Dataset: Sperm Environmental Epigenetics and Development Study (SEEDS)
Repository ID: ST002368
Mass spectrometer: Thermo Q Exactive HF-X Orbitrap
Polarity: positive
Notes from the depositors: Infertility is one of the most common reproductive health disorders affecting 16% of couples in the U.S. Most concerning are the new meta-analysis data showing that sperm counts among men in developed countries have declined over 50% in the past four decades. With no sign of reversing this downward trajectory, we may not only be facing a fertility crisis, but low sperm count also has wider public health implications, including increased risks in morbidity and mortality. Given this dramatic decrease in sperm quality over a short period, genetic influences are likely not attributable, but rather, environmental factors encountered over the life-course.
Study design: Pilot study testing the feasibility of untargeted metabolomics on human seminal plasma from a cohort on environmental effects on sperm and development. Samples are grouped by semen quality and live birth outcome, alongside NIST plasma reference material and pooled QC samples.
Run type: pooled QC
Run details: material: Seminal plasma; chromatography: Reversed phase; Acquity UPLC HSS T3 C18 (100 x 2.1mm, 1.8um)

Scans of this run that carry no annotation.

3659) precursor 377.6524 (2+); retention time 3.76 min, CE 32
(70.065 742)|(84.044 661)|(84.081 317)|(86.096 313)|(110.071 1000)|(129.102 340)|(137.068 803)|(141.575 271)|(187.145 740)|(201.125 603)|(235.069 322)|(263.066 557)|(271.356 279)|(616.337 292)

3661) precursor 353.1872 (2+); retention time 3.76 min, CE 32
(70.065 60)|(84.081 155)|(88.039 214)|(129.102 80)|(130.066 346)|(130.087 67)|(132.081 318)|(143.045 293)|(147.113 64)|(158.086 83)|(159.092 255)|(169.076 95)|(170.060 110)|(175.118 67)|(187.088 92)|(241.130 85)|(274.119 380)|(276.167 406)|(284.101 70)|(287.161 107)|(295.674 354)|(296.175 86)|(302.112 66)|(344.184 90)|(344.676 138)|(353.188 1000)|(404.261 565)|(405.264 75)

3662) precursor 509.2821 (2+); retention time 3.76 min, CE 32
(72.081 36)|(84.045 42)|(84.081 234)|(86.096 68)|(129.102 1000)|(130.050 55)|(130.106 41)|(147.076 77)|(185.166 52)|(186.124 170)|(222.123 73)|(234.108 71)|(240.134 276)|(258.145 64)|(270.183 37)|(297.155 38)|(315.167 35)|(335.208 49)|(353.219 69)|(371.229 107)|(419.224 96)|(444.765 33)|(500.277 250)|(500.776 115)|(509.283 466)|(548.269 107)|(647.334 104)|(760.416 97)

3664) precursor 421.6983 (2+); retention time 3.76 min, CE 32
(60.045 232)|(74.060 704)|(84.044 196)|(84.081 429)|(101.071 115)|(102.055 143)|(106.050 670)|(120.081 700)|(129.102 665)|(140.071 373)|(168.066 207)|(185.092 200)|(186.127 70)|(203.103 1000)|(204.105 64)|(216.134 162)|(231.098 486)|(253.118 77)|(301.154 76)|(346.175 99)|(355.179 160)|(360.181 65)|(412.694 152)|(421.698 142)|(479.263 85)|(507.261 65)|(612.300 481)|(613.302 117)

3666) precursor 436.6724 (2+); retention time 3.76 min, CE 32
(70.065 1000)|(76.039 207)|(84.044 576)|(84.081 73)|(101.071 311)|(110.072 115)|(129.067 97)|(136.076 208)|(139.050 73)|(145.061 112)|(157.097 159)|(163.071 240)|(169.060 99)|(181.061 232)|(185.092 178)|(199.071 171)|(202.082 77)|(209.056 92)|(227.066 391)|(242.116 96)|(244.090 171)|(260.125 370)|(283.102 105)|(329.148 83)|(347.156 134)|(355.125 311)|(595.208 75)|(613.229 116)

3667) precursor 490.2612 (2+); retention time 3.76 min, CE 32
(72.081 74)|(84.044 95)|(84.081 165)|(86.097 59)|(100.113 47)|(110.072 291)|(129.102 543)|(136.077 46)|(141.526 104)|(147.077 68)|(150.531 52)|(156.015 49)|(185.551 161)|(186.125 117)|(194.556 80)|(201.123 112)|(227.001 71)|(229.578 69)|(234.108 58)|(257.161 61)|(258.620 54)|(259.114 1000)|(259.614 210)|(267.103 45)|(344.194 92)|(374.687 256)|(375.186 100)|(490.265 478)

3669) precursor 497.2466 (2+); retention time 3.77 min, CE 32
(84.045 474)|(86.096 174)|(101.071 290)|(110.072 389)|(130.050 519)|(147.077 613)|(241.083 150)|(257.124 95)|(258.108 140)|(268.140 365)|(351.177 89)|(360.181 159)|(388.171 186)|(405.199 186)|(415.210 119)|(424.214 188)|(424.709 80)|(479.729 80)|(488.236 81)|(488.734 304)|(489.237 98)|(497.247 1000)|(518.284 143)|(575.308 94)|(632.324 119)|(691.371 77)|(701.350 92)|(847.418 140)

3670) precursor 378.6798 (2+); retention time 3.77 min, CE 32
(64.269 83)|(70.066 439)|(74.060 334)|(84.044 470)|(84.081 326)|(86.096 176)|(101.071 262)|(102.055 305)|(110.071 1000)|(129.067 146)|(129.102 230)|(140.070 193)|(141.486 93)|(156.077 773)|(185.092 132)|(203.103 497)|(231.098 251)|(241.083 104)|(269.162 109)|(312.163 210)|(326.167 106)|(369.677 237)|(378.685 598)|(472.231 87)|(526.251 100)|(529.743 89)|(613.932 85)|(704.052 87)

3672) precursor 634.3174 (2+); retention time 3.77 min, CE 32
(102.055 98)|(110.071 189)|(129.102 283)|(130.050 67)|(140.071 29)|(147.077 80)|(186.124 51)|(195.086 61)|(217.081 32)|(234.108 90)|(237.126 27)|(240.135 49)|(251.151 26)|(323.185 38)|(362.202 28)|(419.225 64)|(517.767 19)|(546.256 42)|(546.585 28)|(556.284 77)|(561.287 26)|(625.312 32)|(625.806 43)|(634.317 1000)|(669.370 22)|(694.350 32)|(712.355 34)|(849.415 30)

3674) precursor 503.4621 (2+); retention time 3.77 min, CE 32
(70.065 808)|(84.045 391)|(84.081 622)|(86.097 209)|(101.071 231)|(102.055 135)|(104.053 176)|(106.050 270)|(110.072 1000)|(129.102 693)|(143.118 284)|(187.144 795)|(188.147 113)|(195.087 155)|(201.125 111)|(431.194 94)|(481.710 99)|(488.228 123)|(498.223 125)|(498.704 169)|(498.962 168)|(499.207 152)|(499.455 124)|(503.464 449)|(550.305 124)|(598.575 108)|(646.284 92)|(646.784 119)

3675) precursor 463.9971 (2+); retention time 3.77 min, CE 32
(85.029 173)|(173.081 103)|(232.155 1000)|(233.159 98)

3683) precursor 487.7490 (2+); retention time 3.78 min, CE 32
(70.029 113)|(72.081 669)|(84.044 320)|(84.081 234)|(87.055 218)|(88.039 469)|(101.071 250)|(110.071 112)|(127.050 187)|(129.102 455)|(130.050 752)|(144.077 288)|(147.077 1000)|(172.072 739)|(199.073 114)|(212.104 101)|(217.080 177)|(226.118 296)|(234.108 554)|(239.153 168)|(240.137 140)|(254.111 200)|(271.139 573)|(355.163 105)|(576.301 142)|(687.330 123)|(704.364 303)|(741.380 115)

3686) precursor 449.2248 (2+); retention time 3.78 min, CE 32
(70.065 67)|(72.081 1000)|(73.084 48)|(84.044 135)|(88.039 47)|(88.629 40)|(110.071 499)|(112.088 50)|(115.087 64)|(136.076 125)|(154.822 41)|(156.077 302)|(159.077 147)|(160.110 40)|(165.056 55)|(182.082 55)|(187.110 52)|(201.124 98)|(229.118 79)|(335.166 132)|(399.689 47)|(449.226 927)|(550.437 45)|(564.580 76)|(564.919 59)|(669.341 75)|(742.380 73)|(798.364 60)

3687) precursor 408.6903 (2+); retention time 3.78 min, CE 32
(72.081 191)|(84.045 249)|(84.081 409)|(88.039 70)|(101.071 166)|(102.055 191)|(110.059 133)|(114.055 141)|(128.070 237)|(129.102 1000)|(134.044 87)|(147.077 69)|(199.071 72)|(225.087 78)|(239.150 121)|(240.133 296)|(243.098 362)|(262.141 225)|(271.093 358)|(328.114 319)|(363.167 184)|(372.189 77)|(373.174 173)|(381.177 69)|(390.195 75)|(399.189 111)|(408.691 415)|(546.291 144)

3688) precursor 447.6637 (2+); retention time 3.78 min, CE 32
(70.065 1000)|(72.081 524)|(76.039 299)|(84.044 953)|(88.038 196)|(101.071 565)|(102.054 151)|(110.071 666)|(129.066 153)|(136.075 174)|(141.066 148)|(159.075 265)|(181.061 489)|(185.054 526)|(199.072 286)|(227.063 573)|(244.092 292)|(260.125 188)|(282.105 211)|(325.628 248)|(326.125 163)|(355.124 339)|(369.137 531)|(430.644 164)|(439.148 237)|(442.132 179)|(540.204 643)|(564.573 354)

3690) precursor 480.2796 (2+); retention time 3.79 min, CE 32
(70.065 68)|(84.045 104)|(84.081 286)|(86.097 103)|(88.039 84)|(110.071 792)|(129.102 1000)|(133.061 106)|(147.077 70)|(156.077 127)|(173.129 85)|(186.125 163)|(234.110 68)|(240.134 246)|(257.162 68)|(258.146 67)|(353.218 72)|(371.230 94)|(413.539 83)|(419.221 92)|(471.277 162)|(471.771 69)|(480.275 361)|(490.265 166)|(551.282 125)|(551.787 82)|(589.325 118)|(702.424 78)

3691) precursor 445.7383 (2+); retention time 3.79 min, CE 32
(70.065 81)|(74.060 27)|(84.044 37)|(84.080 21)|(86.096 44)|(98.060 20)|(102.055 31)|(110.071 23)|(112.087 31)|(115.087 18)|(116.071 108)|(129.103 19)|(143.081 49)|(161.092 45)|(166.115 31)|(171.076 22)|(175.119 35)|(187.145 21)|(189.087 35)|(222.655 52)|(230.636 29)|(271.177 17)|(287.178 43)|(380.190 23)|(389.196 331)|(389.696 76)|(445.738 1000)|(685.353 19)

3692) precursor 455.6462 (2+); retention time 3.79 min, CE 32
(70.065 100)|(84.045 106)|(84.081 53)|(101.072 35)|(110.072 103)|(129.104 56)|(208.535 37)|(216.875 34)|(219.352 31)|(279.003 51)|(305.107 39)|(333.612 49)|(342.619 114)|(343.125 41)|(349.049 51)|(418.134 45)|(427.141 118)|(437.098 89)|(440.638 36)|(446.637 49)|(447.138 68)|(455.647 1000)

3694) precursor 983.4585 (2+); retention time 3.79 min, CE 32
(157.097 17)|(185.092 17)|(187.144 140)|(195.087 41)|(226.122 23)|(244.092 17)|(295.144 18)|(314.141 20)|(428.177 44)|(758.350 30)|(814.865 26)|(815.363 30)|(823.867 26)|(824.369 18)|(865.414 17)|(867.881 25)|(876.383 173)|(876.883 127)|(877.382 40)|(930.436 20)|(930.923 19)|(931.430 22)|(974.438 34)|(974.938 41)|(975.434 22)|(983.445 1000)|(1067.504 20)|(1751.733 18)

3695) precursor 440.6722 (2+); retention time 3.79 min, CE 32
(70.065 156)|(83.061 142)|(84.044 462)|(84.081 135)|(101.071 403)|(110.072 251)|(120.081 297)|(129.103 151)|(136.076 317)|(137.080 227)|(165.055 198)|(166.059 166)|(182.082 584)|(183.085 470)|(196.080 137)|(212.103 245)|(213.106 182)|(232.156 164)|(240.094 147)|(242.086 163)|(293.127 230)|(294.117 233)|(352.138 171)|(375.143 163)|(418.656 311)|(419.186 239)|(422.177 512)|(440.671 1000)

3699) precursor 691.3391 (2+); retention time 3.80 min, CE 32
(101.071 43)|(110.072 129)|(129.102 87)|(157.098 47)|(183.150 39)|(185.093 38)|(187.146 34)|(199.072 23)|(211.145 33)|(216.099 53)|(218.151 61)|(241.086 21)|(258.104 23)|(313.155 21)|(433.235 25)|(570.286 28)|(634.797 179)|(635.297 66)|(646.815 59)|(647.301 31)|(682.332 52)|(682.830 66)|(683.320 27)|(691.340 1000)|(850.352 23)|(930.315 21)|(1171.561 36)|(1280.301 23)

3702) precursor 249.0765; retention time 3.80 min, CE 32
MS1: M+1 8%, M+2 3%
(231.066 46)|(249.076 1000)

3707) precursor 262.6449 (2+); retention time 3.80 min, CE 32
(60.045 971)|(70.029 68)|(70.065 472)|(86.097 230)|(87.055 65)|(110.071 791)|(155.118 53)|(166.062 300)|(173.097 53)|(173.129 727)|(178.133 107)|(187.108 1000)|(188.110 84)|(223.157 133)|(231.066 364)|(234.123 246)|(235.120 213)|(245.080 71)|(251.150 723)|(252.154 99)|(262.644 51)|(288.145 161)|(306.157 222)|(320.173 86)|(324.167 276)|(325.174 49)|(338.184 59)|(437.254 137)

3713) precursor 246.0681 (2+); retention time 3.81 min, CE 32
(71.049 218)|(96.996 80)|(133.025 186)|(141.985 77)|(142.030 117)|(149.027 79)|(150.989 104)|(158.979 84)|(159.047 95)|(176.986 162)|(183.912 202)|(184.032 98)|(186.010 146)|(189.024 61)|(191.073 480)|(194.998 85)|(198.029 195)|(199.944 67)|(207.033 98)|(217.954 78)|(219.052 1000)|(219.554 199)|(228.058 844)|(228.559 205)|(237.063 153)|(265.042 733)|(266.044 68)|(283.051 146)

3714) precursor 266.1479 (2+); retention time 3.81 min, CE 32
(70.065 285)|(84.045 863)|(86.097 1000)|(112.087 269)|(158.979 264)|(159.980 450)|(175.119 181)|(176.990 414)|(177.992 653)|(192.088 232)|(195.000 285)|(196.002 533)|(200.601 511)|(203.087 232)|(206.067 233)|(227.063 156)|(230.067 196)|(248.032 999)|(248.079 761)|(257.143 759)|(257.639 401)|(284.056 513)|(288.203 261)|(290.149 179)|(383.168 794)|(401.177 269)|(403.224 304)|(514.260 194)

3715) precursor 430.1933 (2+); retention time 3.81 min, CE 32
(72.081 222)|(84.045 363)|(84.081 346)|(87.055 109)|(88.039 94)|(101.071 192)|(102.055 156)|(110.072 89)|(129.102 1000)|(134.044 156)|(154.050 330)|(173.092 98)|(222.125 81)|(236.102 89)|(239.150 164)|(240.135 244)|(252.135 87)|(262.140 322)|(270.109 100)|(327.129 152)|(363.170 163)|(372.188 108)|(373.171 203)|(381.177 98)|(390.194 97)|(407.158 113)|(408.202 125)|(546.282 142)

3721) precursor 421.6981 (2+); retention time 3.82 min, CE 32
(70.065 199)|(74.060 146)|(83.060 422)|(84.045 196)|(84.081 179)|(86.097 60)|(101.071 108)|(102.056 65)|(106.050 104)|(110.071 196)|(120.081 126)|(129.067 51)|(129.102 272)|(136.076 221)|(140.070 59)|(165.055 142)|(168.066 52)|(182.082 353)|(187.145 175)|(203.103 182)|(212.103 1000)|(231.099 70)|(240.098 450)|(241.091 60)|(258.110 94)|(412.210 57)|(489.907 60)|(612.299 95)

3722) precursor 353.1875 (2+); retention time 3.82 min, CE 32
(77.468 195)|(84.045 214)|(84.081 1000)|(84.637 178)|(86.096 404)|(88.040 209)|(110.071 248)|(115.377 175)|(129.103 804)|(132.080 319)|(139.088 252)|(143.045 318)|(159.090 208)|(222.125 590)|(240.133 583)|(270.183 394)|(274.119 571)|(276.167 497)|(295.674 505)|(302.804 215)|(335.209 695)|(344.680 233)|(404.263 550)|(678.702 227)

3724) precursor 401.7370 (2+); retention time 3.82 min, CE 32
(72.081 63)|(84.044 77)|(84.081 471)|(86.096 104)|(102.055 60)|(129.102 1000)|(130.086 116)|(130.106 37)|(147.113 118)|(185.165 85)|(186.124 72)|(204.134 363)|(213.161 45)|(222.123 83)|(240.134 238)|(315.165 168)|(333.178 139)|(335.212 65)|(337.217 56)|(353.217 86)|(392.732 710)|(393.233 245)|(401.737 233)|(432.242 112)|(452.288 38)|(545.330 151)

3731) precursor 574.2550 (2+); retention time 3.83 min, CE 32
(84.045 195)|(84.081 291)|(86.096 70)|(101.071 148)|(102.055 73)|(110.072 1000)|(129.103 552)|(130.051 69)|(136.075 147)|(147.077 70)|(185.093 63)|(203.103 111)|(228.115 74)|(231.097 90)|(239.149 92)|(240.136 108)|(262.141 120)|(273.133 213)|(301.129 257)|(340.139 55)|(486.553 64)|(568.589 51)|(574.253 977)|(659.237 73)|(660.582 80)|(758.300 59)|(847.374 70)|(886.355 85)

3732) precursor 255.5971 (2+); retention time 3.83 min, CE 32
(72.081 390)|(84.045 196)|(84.081 191)|(118.087 170)|(129.103 1000)|(135.971 86)|(153.981 112)|(156.033 85)|(174.021 106)|(174.051 159)|(192.055 458)|(195.113 59)|(210.067 104)|(211.084 143)|(222.123 161)|(223.104 77)|(240.134 270)|(247.084 283)|(247.586 61)|(254.034 260)|(255.598 360)|(257.161 586)|(258.164 65)|(264.605 97)|(272.044 784)|(273.049 62)|(278.085 69)|(296.092 80)

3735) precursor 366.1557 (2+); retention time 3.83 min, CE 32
(70.065 96)|(72.081 41)|(84.045 100)|(84.081 112)|(88.039 75)|(95.060 61)|(102.055 41)|(110.071 253)|(129.103 57)|(130.052 45)|(136.087 127)|(138.055 144)|(140.068 1000)|(156.077 56)|(164.083 85)|(168.066 61)|(361.918 38)|(378.180 72)

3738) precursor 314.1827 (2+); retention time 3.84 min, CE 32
(74.431 77)|(79.001 85)|(84.044 178)|(84.080 134)|(91.054 105)|(92.057 114)|(110.071 202)|(114.066 96)|(248.632 116)|(255.596 156)|(257.641 153)|(268.044 229)|(269.036 281)|(282.057 169)|(298.050 150)|(300.065 1000)|(301.061 171)|(305.181 217)|(314.182 761)

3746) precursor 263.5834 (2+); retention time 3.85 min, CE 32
(55.055 61)|(65.769 100)|(65.776 93)|(72.081 827)|(84.044 146)|(84.080 128)|(118.087 285)|(123.382 55)|(129.103 144)|(169.051 199)|(170.081 122)|(191.046 103)|(231.066 1000)|(231.575 78)|(232.068 363)|(240.580 128)|(245.084 184)|(255.072 87)|(256.073 79)|(263.586 75)|(266.058 151)|(284.068 119)|(294.057 119)|(302.806 102)|(311.079 181)|(312.068 178)|(337.097 226)

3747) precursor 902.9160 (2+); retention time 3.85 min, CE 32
(129.102 22)|(164.118 14)|(169.097 13)|(187.108 20)|(215.103 48)|(253.093 42)|(292.132 18)|(293.113 17)|(515.208 13)|(645.812 47)|(646.319 26)|(748.361 13)|(767.296 20)|(795.871 69)|(796.367 48)|(812.385 17)|(812.874 17)|(893.902 38)|(894.396 64)|(894.896 33)|(895.378 15)|(902.906 1000)|(910.465 15)|(1038.537 38)|(1039.532 17)|(1153.567 37)|(1154.539 15)|(1290.619 18)

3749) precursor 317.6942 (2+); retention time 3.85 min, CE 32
(69.070 61)|(70.065 56)|(84.081 362)|(85.028 183)|(97.065 55)|(110.071 155)|(115.076 130)|(130.086 85)|(145.049 60)|(156.076 105)|(220.136 44)|(241.107 103)|(255.177 101)|(263.175 68)|(264.183 103)|(272.181 128)|(272.687 50)|(277.177 45)|(281.015 102)|(286.179 286)|(286.682 113)|(294.691 56)|(295.182 140)|(308.689 79)|(317.695 1000)|(332.221 63)|(350.240 131)|(479.313 56)

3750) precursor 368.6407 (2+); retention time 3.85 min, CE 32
(60.045 152)|(70.066 350)|(84.045 101)|(84.081 237)|(86.096 100)|(110.072 1000)|(111.075 61)|(127.086 68)|(129.103 396)|(140.070 71)|(158.979 65)|(166.063 61)|(173.129 200)|(176.991 82)|(191.074 78)|(195.001 74)|(222.119 65)|(240.133 102)|(247.031 143)|(255.597 69)|(265.040 508)|(283.052 106)|(355.163 115)|(359.632 142)|(368.639 97)|(409.955 78)|(428.902 61)|(472.245 138)

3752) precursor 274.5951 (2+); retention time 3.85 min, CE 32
(60.081 128)|(71.049 164)|(85.029 667)|(85.065 32)|(85.909 36)|(95.049 33)|(113.060 1000)|(114.063 34)|(120.081 46)|(121.030 40)|(121.597 32)|(129.103 35)|(131.070 124)|(144.102 93)|(167.035 33)|(196.063 35)|(214.574 84)|(215.092 278)|(235.578 169)|(244.585 36)|(326.311 33)

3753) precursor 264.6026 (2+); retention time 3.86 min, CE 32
(72.081 186)|(84.081 48)|(118.087 80)|(129.102 112)|(145.019 51)|(158.978 521)|(176.989 904)|(177.024 48)|(191.004 71)|(192.051 56)|(195.000 644)|(209.016 54)|(213.011 134)|(222.995 49)|(225.600 45)|(232.011 124)|(232.068 100)|(232.570 66)|(233.066 48)|(240.133 53)|(247.031 1000)|(247.085 43)|(255.597 151)|(256.097 46)|(257.161 98)|(264.602 52)|(272.043 104)|(283.053 516)

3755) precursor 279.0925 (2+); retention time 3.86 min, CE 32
(55.246 95)|(72.081 608)|(84.045 122)|(84.081 138)|(112.113 144)|(118.087 126)|(149.023 1000)|(158.979 234)|(166.931 137)|(168.926 272)|(176.990 207)|(183.913 303)|(186.936 168)|(192.926 151)|(195.000 135)|(210.935 925)|(225.961 155)|(234.971 544)|(236.972 228)|(243.968 122)|(252.981 597)|(254.987 112)|(261.009 154)|(263.584 413)|(264.976 139)|(265.043 410)|(298.015 235)|(355.742 100)

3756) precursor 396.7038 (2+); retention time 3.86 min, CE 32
(74.183 33)|(84.081 41)|(86.096 54)|(110.072 97)|(120.081 1000)|(129.103 54)|(164.083 122)|(207.117 44)|(235.105 49)|(253.120 157)|(274.120 128)|(302.803 59)|(306.424 46)|(379.160 82)|(396.705 85)

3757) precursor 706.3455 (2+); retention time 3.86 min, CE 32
(101.071 83)|(105.066 40)|(110.071 127)|(129.103 46)|(147.114 38)|(157.098 58)|(185.093 45)|(187.144 472)|(188.149 32)|(215.139 78)|(216.098 55)|(295.144 31)|(362.209 55)|(499.264 52)|(550.755 39)|(590.279 61)|(590.764 49)|(599.280 1000)|(599.777 478)|(600.273 109)|(628.304 30)|(706.348 451)|(885.409 38)|(1100.502 50)|(1197.552 165)|(1198.526 66)

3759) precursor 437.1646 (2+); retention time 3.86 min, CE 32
(64.924 75)|(69.257 69)|(70.065 391)|(79.319 61)|(84.045 754)|(84.081 302)|(86.096 383)|(88.039 79)|(91.056 77)|(101.071 181)|(102.055 179)|(110.071 1000)|(129.102 186)|(130.049 358)|(132.155 76)|(133.398 64)|(136.076 441)|(136.507 74)|(166.061 208)|(181.061 111)|(195.086 74)|(223.154 80)|(227.066 145)|(234.124 76)|(244.095 97)|(251.151 183)|(260.124 75)

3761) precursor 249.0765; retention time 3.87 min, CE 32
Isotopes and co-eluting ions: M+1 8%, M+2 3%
(223.213 10)|(231.065 45)|(249.077 1000)

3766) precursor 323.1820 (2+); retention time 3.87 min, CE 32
(72.081 277)|(84.081 67)|(101.072 35)|(129.102 1000)|(130.106 51)|(157.097 137)|(222.124 39)|(239.150 114)|(240.134 108)|(355.163 54)|(361.206 31)|(471.257 63)|(472.242 73)|(489.265 69)

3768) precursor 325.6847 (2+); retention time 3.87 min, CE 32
(70.065 1000)|(86.096 54)|(99.092 34)|(110.072 557)|(122.072 33)|(150.066 55)|(187.108 320)|(194.104 53)|(325.684 215)|(367.209 92)|(395.204 100)|(464.259 52)|(581.303 39)

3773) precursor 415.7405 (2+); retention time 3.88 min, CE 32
(72.081 221)|(75.044 164)|(76.048 33)|(84.045 44)|(84.081 62)|(86.096 52)|(129.103 114)|(130.050 51)|(136.062 1000)|(137.065 474)|(143.118 73)|(147.076 98)|(171.113 60)|(201.124 43)|(268.104 364)|(269.107 667)|(270.104 84)|(283.121 44)|(409.558 38)|(660.379 35)

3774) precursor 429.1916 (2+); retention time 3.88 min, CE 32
(69.218 47)|(70.029 61)|(70.065 145)|(72.081 105)|(84.044 83)|(84.080 71)|(86.097 325)|(88.039 272)|(110.072 384)|(185.057 278)|(203.066 133)|(206.436 59)|(231.062 119)|(250.137 59)|(314.162 168)|(349.645 136)|(359.172 60)|(363.639 70)|(371.670 78)|(420.185 59)|(420.684 60)|(429.191 1000)|(627.320 76)

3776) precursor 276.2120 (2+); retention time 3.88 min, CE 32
(58.066 312)|(81.070 1000)|(84.081 518)|(86.095 138)|(93.780 145)|(98.096 352)|(99.080 896)|(112.112 955)|(128.517 143)|(129.138 362)|(209.166 150)|(209.657 321)|(218.172 362)|(218.867 198)|(227.134 149)|(258.693 274)|(267.208 373)|(267.700 416)|(268.206 155)|(276.211 618)|(305.691 156)|(307.198 189)|(435.335 188)|(529.848 169)

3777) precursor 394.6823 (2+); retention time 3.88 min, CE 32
(56.050 149)|(60.045 198)|(70.065 567)|(84.045 580)|(84.081 428)|(86.096 721)|(88.039 81)|(101.071 200)|(102.055 109)|(104.053 99)|(106.050 68)|(110.071 1000)|(110.098 83)|(129.102 517)|(133.598 59)|(142.602 167)|(167.091 60)|(177.113 88)|(181.062 65)|(185.093 58)|(187.144 353)|(195.087 159)|(367.208 68)|(373.872 78)|(379.544 58)|(385.680 62)|(471.253 68)|(526.779 62)

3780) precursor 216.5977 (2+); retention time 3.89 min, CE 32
(84.044 617)|(86.096 220)|(99.081 128)|(110.072 448)|(116.071 81)|(120.081 91)|(121.064 230)|(122.558 118)|(128.107 133)|(130.050 242)|(144.998 100)|(156.077 1000)|(160.062 190)|(160.918 137)|(170.916 129)|(174.934 186)|(185.007 165)|(185.082 164)|(186.092 519)|(186.969 399)|(188.129 168)|(189.021 80)|(202.965 676)|(203.017 334)|(208.085 427)|(208.587 110)|(285.138 139)|(303.150 139)
